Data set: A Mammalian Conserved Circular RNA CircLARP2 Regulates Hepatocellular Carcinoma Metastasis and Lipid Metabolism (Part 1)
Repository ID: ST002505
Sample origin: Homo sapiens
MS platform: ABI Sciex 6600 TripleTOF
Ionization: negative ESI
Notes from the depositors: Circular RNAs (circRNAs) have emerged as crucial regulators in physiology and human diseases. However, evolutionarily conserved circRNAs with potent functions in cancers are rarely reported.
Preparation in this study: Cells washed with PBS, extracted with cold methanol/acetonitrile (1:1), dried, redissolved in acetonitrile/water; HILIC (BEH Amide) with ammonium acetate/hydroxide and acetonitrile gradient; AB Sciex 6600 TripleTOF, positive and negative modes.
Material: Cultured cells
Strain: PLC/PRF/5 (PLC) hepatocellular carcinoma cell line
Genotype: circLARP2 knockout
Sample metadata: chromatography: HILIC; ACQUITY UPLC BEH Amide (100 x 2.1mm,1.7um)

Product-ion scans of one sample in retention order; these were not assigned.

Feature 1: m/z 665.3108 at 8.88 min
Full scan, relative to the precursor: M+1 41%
78.9602 3
119.0384 6
150.0570 6
168.0654 3
174.0786 3
219.1051 6
243.1178 3
261.1313 100
300.8661 3
318.8811 11
343.1612 4
344.8813 3
369.1469 3
412.1925 3
430.2152 3
482.9555 3
605.2837 21

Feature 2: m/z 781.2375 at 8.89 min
96.9648 5
150.0588 7
243.1179 3
261.1315 12
326.0040 3
355.0778 3
394.1873 3
396.8336 3
396.8532 5
490.1619 5
544.7460 5
562.7429 5
562.7729 7
580.7037 3
580.7477 5
580.8392 3
597.9052 3
598.7438 5
598.7782 7
598.8022 5
605.2943 62
606.2765 5
639.2634 7
660.0061 5
682.9919 5
683.2711 100
684.2815 5
685.8151 3
703.2526 3
721.2034 3
721.2260 5
721.2486 3
722.2037 3
737.1735 3
747.3220 5
781.2440 9

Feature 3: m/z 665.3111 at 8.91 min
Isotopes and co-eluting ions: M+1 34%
59.0180 2
119.0369 5
124.0402 2
150.0536 5
168.0636 5
219.1114 3
243.1244 4
244.1092 2
260.3146 2
261.1359 100
301.1270 2
318.8710 4
343.1455 3
370.1654 2
394.1788 2
412.1925 5
421.9837 2
430.2035 4
501.9411 3
605.2803 29
606.2763 2

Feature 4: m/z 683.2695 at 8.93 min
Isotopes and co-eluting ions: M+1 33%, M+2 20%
114.0571 3
119.0338 12
150.0570 7
174.0749 3
243.1157 2
261.1291 100
262.1360 4
343.1559 6
369.1550 3
412.1897 7
430.2064 3
490.1648 4
605.2872 87
606.2866 7
639.2773 4
683.2634 15

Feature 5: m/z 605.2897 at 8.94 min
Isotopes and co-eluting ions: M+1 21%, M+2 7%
78.9577 5
96.9675 2
119.0384 3
150.0518 2
158.9265 7
176.9340 3
219.1050 3
243.1177 3
260.9542 5
261.1312 42
264.0320 2
272.9582 16
282.0352 33
300.0476 14
305.0187 12
318.8759 3
323.0219 22
361.9977 34
384.9766 100
402.9871 34
494.0516 3
508.0826 3

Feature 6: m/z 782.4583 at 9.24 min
96.9634 20
200.9611 20
261.1314 35
323.0297 35
421.7356 20
447.9869 20
454.2393 20
562.0165 20
562.7229 20
580.7714 20
599.9134 20
600.6880 20
605.2736 55
605.2943 20
606.2626 55
606.2869 100
607.3114 20
626.7733 20
644.6998 35
660.0061 35
661.0136 20
662.6656 20
662.7705 20
684.2557 100
685.2117 20
685.2559 35
685.2853 35
704.7289 20
704.8782 20
722.8231 20
728.6373 55
738.0742 20
746.3466 20
746.6498 35
746.6921 35
764.6803 20

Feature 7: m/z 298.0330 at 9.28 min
41.9979 39
61.9896 22
74.0037 22
78.9590 100
80.9656 22
85.0413 61
96.9661 39
97.0381 22
99.0555 61
100.0060 22
104.0035 22
111.0074 22
112.0119 100
113.0135 39
114.0076 22
119.9754 22
120.0093 61
122.0079 39
134.0383 22
134.0448 22
143.0442 61
175.0143 61
177.0089 39
177.0258 22
198.9186 22
200.9890 22
218.9970 22
220.8996 39
252.0431 22
255.0300 22
260.8658 22
261.8494 22
262.0063 22

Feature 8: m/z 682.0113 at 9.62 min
59.0159 4
60.9925 61
61.9864 11
96.9704 4
261.1317 9
346.0544 6
448.0082 6
462.7876 6
480.7908 4
493.9869 51
539.9918 9
540.0408 7
543.8647 4
549.9175 4
549.9537 4
555.9972 100
556.9982 7
557.0214 6
558.0002 13
561.7772 4
603.7781 4
603.8265 2
603.8610 2
604.7349 4
604.7661 4
604.8455 2
605.2776 4
618.0067 4
621.7885 4
637.9927 4
638.0388 6
638.0494 4
638.2660 6
663.9727 4
664.6753 4
682.0051 9

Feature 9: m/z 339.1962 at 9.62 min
59.0095 13
61.9875 17
78.9578 33
96.9607 4
96.9690 28
101.0246 4
109.0355 4
111.0061 8
116.9247 4
141.9407 4
150.9778 4
154.0457 4
154.0666 13
158.9162 4
165.0247 4
167.0489 4
178.0557 8
178.9173 17
183.0039 8
196.9203 4
208.0523 4
238.8820 4
241.0129 8
241.0194 13
242.0108 4
248.9654 4
257.9241 8
260.8615 13
260.9183 8
265.0815 4
276.8517 8
276.8681 13
278.8730 13
302.8366 8
320.8995 8
339.1958 100

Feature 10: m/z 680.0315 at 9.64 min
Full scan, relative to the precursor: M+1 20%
59.0159 14
555.9971 100
557.0114 5

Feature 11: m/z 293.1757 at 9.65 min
56.9955 2
57.9821 2
59.0127 2
59.0192 2
61.9864 2
67.0174 4
72.9943 4
74.0219 4
78.9603 10
79.9573 2
83.0153 2
85.0271 2
96.9579 100
99.0556 2
111.0075 34
114.0557 2
118.0533 6
119.0508 2
119.9771 4
127.0489 2
131.0827 10
136.9777 2
154.9469 10
154.9924 4
164.0694 2
176.9268 4
192.1073 2
196.9005 4
214.9179 33
220.1466 16
221.1505 14
232.9234 31
236.0994 6
256.8600 4
256.9028 4
274.8796 19

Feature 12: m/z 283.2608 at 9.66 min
59.0159 21
61.9908 14
78.9566 21
96.9676 7
127.0505 7
128.0344 7
137.0419 7
154.0753 7
200.9374 7
200.9533 7
228.9305 7
265.0060 7
283.2617 100

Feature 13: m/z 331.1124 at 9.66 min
57.9725 9
59.0127 18
59.0192 9
78.9116 18
78.9204 18
78.9591 44
96.9621 18
138.9732 9
154.0631 100
166.9726 9
166.9835 9
176.0383 9
186.9636 9
210.9953 9
234.9156 9
240.9103 9
246.9011 35
258.9270 35
276.8447 9
276.8610 18
276.8704 27
283.2570 9
294.8693 18
312.9003 9

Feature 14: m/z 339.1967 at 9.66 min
43.0010 50
59.0127 50
61.9875 100
78.9553 75
78.9653 25
96.9704 50
178.9192 50
183.0096 50
183.0153 25
195.0829 25
198.9485 25
239.8886 25
241.0085 25
256.8848 25
256.9073 50
260.9205 50
276.8634 50
302.8488 50
320.8567 25
320.8920 25

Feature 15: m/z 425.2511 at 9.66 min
59.0095 17
61.9852 17
74.0304 34
78.9591 85
95.9753 17
96.9510 17
96.9676 17
97.0424 17
105.9891 17
111.0209 17
128.0360 68
134.0514 100
143.0359 17
143.0477 34
153.0654 17
158.9215 85
160.0038 51
166.0986 34
167.0434 17
169.0507 17
175.0181 51
177.0259 17
179.0433 34
180.0468 17
185.0454 17
197.0544 51
210.0921 34
226.0841 51
272.0796 51
272.9587 51
286.0520 34
304.0530 68
306.0802 51
312.9500 34
328.0421 34
339.2010 68

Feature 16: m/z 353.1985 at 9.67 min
59.0159 14
74.0244 3
78.9553 9
79.9561 3
80.9644 6
93.0358 3
96.9566 15
96.9676 14
99.0598 3
143.0460 9
154.0579 3
163.0361 3
172.9534 6
177.0315 6
180.0336 6
180.0657 14
183.0153 3
188.9362 14
188.9459 6
188.9691 6
192.9749 3
196.9972 6
206.9471 3
232.9084 3
232.9299 6
239.8668 3
246.8879 3
256.8736 3
258.0211 6
273.0887 3
274.8912 3
318.8815 3
320.0015 3
337.1983 6
353.1980 100

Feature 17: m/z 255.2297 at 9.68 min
78.9578 33
80.9151 100
131.0779 33
154.9504 67
218.8767 33
219.8590 33
255.2299 67

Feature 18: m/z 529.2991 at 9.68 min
154.0631 8
529.2929 100

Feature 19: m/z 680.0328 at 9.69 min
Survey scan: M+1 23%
59.0127 22
529.3026 3
535.9960 3
555.9971 100
556.9849 3

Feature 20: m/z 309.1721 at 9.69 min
78.9603 25
79.9561 25
93.0453 25
96.9579 75
154.0596 50
180.9189 25
220.9103 25
246.8879 50
246.9055 25
272.8960 25
283.2617 75
309.1757 100

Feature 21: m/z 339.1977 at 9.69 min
42.9991 9
59.0138 18
61.9852 27
78.9553 18
78.9603 9
137.0303 9
154.0561 9
154.0701 18
183.0153 18
241.0041 9
260.8570 9
260.9228 9
276.8704 9
277.8766 9
302.8341 9
309.1633 9
320.8970 18
339.2010 100

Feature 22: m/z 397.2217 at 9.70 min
42.0025 33
59.0127 67
78.9566 67
96.9579 67
196.9222 33
258.8841 67
296.8802 33
339.1802 33
339.2035 100

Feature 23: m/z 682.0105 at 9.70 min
60.9947 59
61.9886 22
493.9806 45
526.7873 6
539.9852 11
540.0015 11
549.9372 6
555.9905 100
556.0104 44
556.9816 6
558.0001 11
603.8575 6
604.7383 6
605.2948 6
636.8007 6
638.0104 6
645.7068 6
645.7390 6
664.7151 6

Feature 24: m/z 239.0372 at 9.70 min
61.9897 100
64.9527 67
74.0074 67
78.9528 33
93.0426 33
110.0650 33
154.0614 100
207.0421 33
220.8581 33
223.0268 67

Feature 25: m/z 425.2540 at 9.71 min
59.0116 50
61.9897 25
78.9616 100
96.9649 50
128.0328 75
134.0433 25
158.9250 50
179.0395 25
226.0735 25
235.0276 25
254.0752 25
272.0818 50
272.9540 25
304.0653 50
306.0630 25
312.9500 25
323.0174 25
328.0294 25
363.8775 25
407.8965 25
408.0129 50

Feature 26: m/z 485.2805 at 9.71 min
78.9541 8
201.0171 8
385.8765 8
408.8421 8
425.2261 8
425.2550 16
485.2748 100

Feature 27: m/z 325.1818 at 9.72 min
43.0010 3
59.0127 10
61.9852 3
78.9616 8
96.9662 5
122.9878 5
156.0069 5
170.0057 3
180.9208 3
183.0134 16
183.0191 5
184.0184 5
197.0307 5
200.8975 5
236.8925 3
240.8842 3
240.9474 5
242.9078 3
262.8557 3
262.8625 5
270.9473 3
280.8687 5
325.1852 100

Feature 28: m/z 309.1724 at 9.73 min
59.0170 37
61.9874 12
78.9615 37
79.9548 12
96.9620 61
122.9690 12
137.0352 25
145.0968 12
154.0630 25
158.9232 12
180.9283 12
210.9973 12
220.9164 25
246.8899 25
255.2343 12
309.1705 100

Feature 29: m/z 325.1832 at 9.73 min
59.0127 30
61.9907 15
78.9578 7
96.9662 7
128.0375 15
183.0114 15
184.0145 7
188.9361 7
262.8692 22
309.1656 15
325.1876 100

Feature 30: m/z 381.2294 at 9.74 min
42.9964 13
96.9579 13
166.0532 13
178.0462 13
181.0530 13
260.8864 13
260.9113 13
280.9110 38
281.8915 13
294.0589 13
318.8537 26
318.8687 13
318.8938 26
339.1904 38
362.8381 13
362.8809 13
381.2311 100

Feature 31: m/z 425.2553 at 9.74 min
78.9565 27
78.9615 14
128.0311 14
134.0432 14
143.0543 27
158.9214 14
179.0356 14
242.8814 27
272.0956 14
304.0455 14
381.2229 14
381.2421 14
408.0013 14
425.2519 100

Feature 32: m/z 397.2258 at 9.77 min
41.9961 7
59.0137 15
78.9577 15
96.9592 15
173.1029 7
258.8837 7
300.8563 15
318.8610 7
361.8615 7
374.9713 7
378.8395 7
397.2254 100

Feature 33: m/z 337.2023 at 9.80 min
42.9972 50
59.0116 25
78.9540 25
96.9606 75
254.8997 50
258.9131 50
258.9222 50
274.8699 50
274.8909 75
275.8866 50
276.8630 25
279.9037 25
300.8466 25
318.8660 25
318.8861 100
319.8805 50
337.1979 100

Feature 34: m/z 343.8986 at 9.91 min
43.0009 7
59.0137 4
60.0164 4
61.9896 22
176.0436 11
180.0277 4
202.0540 4
240.9100 7
258.9198 100
259.9745 4
262.0630 4
264.0298 4
278.9430 4
281.9951 4
282.9373 4
282.9539 4
283.2518 4
284.2649 19

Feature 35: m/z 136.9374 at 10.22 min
65.0364 21
76.9739 79
78.9615 21
92.0247 40
93.0316 40
97.9329 21
99.9258 100
99.9315 21
101.9218 21
108.0224 21

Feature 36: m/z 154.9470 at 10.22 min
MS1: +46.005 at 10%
59.0137 100
76.9677 9
136.9298 2

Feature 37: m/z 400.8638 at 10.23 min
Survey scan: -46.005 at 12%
59.0126 77
61.9885 23
94.9223 23
96.9232 12
116.9246 12
119.9446 12
146.9662 12
188.9418 23
258.9131 12
294.8688 12
294.8954 100
294.9316 12
320.8512 12
326.8390 12
329.0349 12
340.8613 23

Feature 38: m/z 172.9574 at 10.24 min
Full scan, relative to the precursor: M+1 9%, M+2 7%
76.9714 21
136.9381 100
154.9485 25

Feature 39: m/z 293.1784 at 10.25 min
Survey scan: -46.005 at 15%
59.0137 4
61.9885 48
79.9598 4
92.9287 24
94.9278 4
96.9592 100
101.9233 4
116.9261 4
119.9462 39
176.9192 4
192.1091 8
214.9136 4
215.9118 4
216.9040 4
217.0426 4
220.1443 16
221.1649 16
232.9210 16
234.9218 8
236.1078 8
236.8879 4
274.8770 8
293.1751 98

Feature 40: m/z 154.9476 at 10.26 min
59.0137 100
76.9727 9
136.9381 3
